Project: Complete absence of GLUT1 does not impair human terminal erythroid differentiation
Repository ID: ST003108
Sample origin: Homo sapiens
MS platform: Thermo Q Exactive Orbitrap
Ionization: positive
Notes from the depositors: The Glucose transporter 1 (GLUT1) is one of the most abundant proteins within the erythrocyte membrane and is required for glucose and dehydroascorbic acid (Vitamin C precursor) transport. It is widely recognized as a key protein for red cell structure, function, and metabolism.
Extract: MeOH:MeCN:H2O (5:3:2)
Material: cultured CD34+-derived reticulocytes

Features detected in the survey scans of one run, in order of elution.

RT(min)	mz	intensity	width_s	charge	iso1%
0.71	124.0588	4.0e4	8	-	-
0.71	237.9961	3.9e4	4	-	-
0.71	359.0641	3.9e4	3	-	-
0.71	253.9697	3.8e4	3	-	-
0.71	131.0104	3.5e4	2	-	-
0.71	336.8389	3.2e4	2	-	-
0.71	464.0171	3.1e4	3	-	-
0.71	214.8497	3.1e4	2	-	-
0.71	313.0290	3.0e4	2	-	-
0.71	260.8700	3.0e4	3	-	-
0.71	358.8211	2.9e4	2	-	-
0.72	243.0260	4.2e4	5	-	-
0.72	305.0004	3.8e4	3	-	-
0.72	228.2320	3.6e4	73	-	-
0.74	744.0814	7.3e4	15	-	-
0.74	246.9379	5.0e4	5	-	-
0.74	293.0249	4.3e4	16	-	-
0.74	586.1682	2.2e4	2	-	-
0.74	378.0573	2.0e4	5	-	-
0.74	251.1235	2.8e4	5	-	-
0.74	766.0629	2.6e4	5	-	-
0.75	372.5444	1.6e5	24	2	27
0.75	182.0289	7.2e4	6	-	-
0.75	230.9638	6.6e4	6	-	-
0.75	284.1636	5.1e4	7	-	-
0.75	299.0133	4.3e4	5	-	-
0.75	174.9532	3.7e4	17	-	-
0.75	157.0107	2.0e4	4	-	-
0.75	471.9993	1.8e4	2	-	-
0.75	259.1124	1.8e4	4	-	-
0.76	208.9819	2.1e5	7	-	-
0.76	113.0712	1.9e5	7	-	-
0.76	88.0763	1.1e5	6	-	-
0.76	159.0130	5.7e4	7	-	-
0.76	145.0970	3.5e4	4	-	-
0.76	104.0710	3.5e4	28	-	-
0.76	224.9558	2.7e4	7	-	-
0.76	98.0605	2.5e4	7	-	-
0.76	115.0869	2.4e4	8	-	-
0.76	106.0866	2.1e4	2	-	-
0.76	364.0647	2.0e4	11	-	-
0.76	127.0867	1.9e4	2	-	-
0.76	229.9066	1.8e4	5	-	-
0.77	140.9946	1.7e5	55	-	-
0.77	240.1216	2.3e4	4	-	-
0.78	117.1025	7.8e4	6	-	-
0.78	317.1960	6.4e4	6	-	-
0.78	308.5817	4.9e4	5	-	-
0.78	636.1429	3.5e4	5	-	-
0.78	281.0506	3.0e4	57	-	-
0.78	319.1932	2.8e4	5	-	-
0.78	659.1374	2.3e4	3	-	-
0.78	354.0501	1.7e4	1	-	-
0.79	310.0953	2.2e5	4	1	7
0.79	200.1027	1.3e5	4	-	-
0.79	76.0765	7.9e4	6	-	-
0.79	133.9268	7.8e4	19	-	-
0.79	234.0969	6.4e4	4	-	-
0.79	615.1737	5.8e4	2	-	-
0.79	168.9895	4.9e4	20	-	-
0.79	179.0925	4.3e4	5	-	-
0.79	84.0563	4.2e4	8	-	-
0.79	484.1157	4.0e4	2	-	-
0.79	637.1576	3.6e4	2	-	-
0.79	355.0695	3.2e4	59	-	-
0.79	340.0801	3.2e4	12	-	-
0.79	275.5671	2.9e4	3	-	-
0.79	291.0637	2.7e4	3	-	-
0.79	465.9916	2.5e4	10	-	-
0.79	181.0440	2.2e4	3	-	-
0.79	362.0098	2.2e4	3	-	-
0.79	136.9311	2.2e4	39	-	-
0.79	129.9345	1.8e4	11	-	-
0.79	97.0653	1.4e4	2	-	-
0.79	412.1376	5.6e4	3	-	-
0.79	180.0515	3.7e4	3	-	-
0.79	651.1413	3.4e4	5	-	-
0.79	142.0321	3.1e4	4	-	-
0.79	116.0167	3.1e4	5	-	-
0.79	290.0800	3.1e4	5	-	-
0.79	272.0525	2.7e4	4	-	-
0.79	298.5698	2.4e4	2	-	-
0.79	251.0691	1.8e4	1	-	-
0.80	133.0318	2.6e4	2	-	-
0.80	184.0794	2.5e4	3	-	-
0.80	245.0587	2.1e4	4	-	-
0.80	110.0604	1.3e4	3	-	-
0.81	418.1247	8.3e4	3	-	-
0.81	450.0178	7.8e4	13	-	-
0.81	434.0989	4.0e4	2	-	-
0.81	342.0727	3.2e4	2	-	-
0.81	432.1039	3.2e4	3	-	-
0.81	366.0965	3.1e4	4	-	-
0.81	191.0482	3.0e4	6	-	-
0.81	283.2627	2.5e4	53	-	-
0.81	388.6107	2.0e4	1	-	-
0.81	123.0805	1.9e4	5	-	-
0.81	118.0500	1.7e4	4	-	-
0.81	68.9980	1.6e4	2	-	-
0.81	187.0000	2.6e5	42	-	-
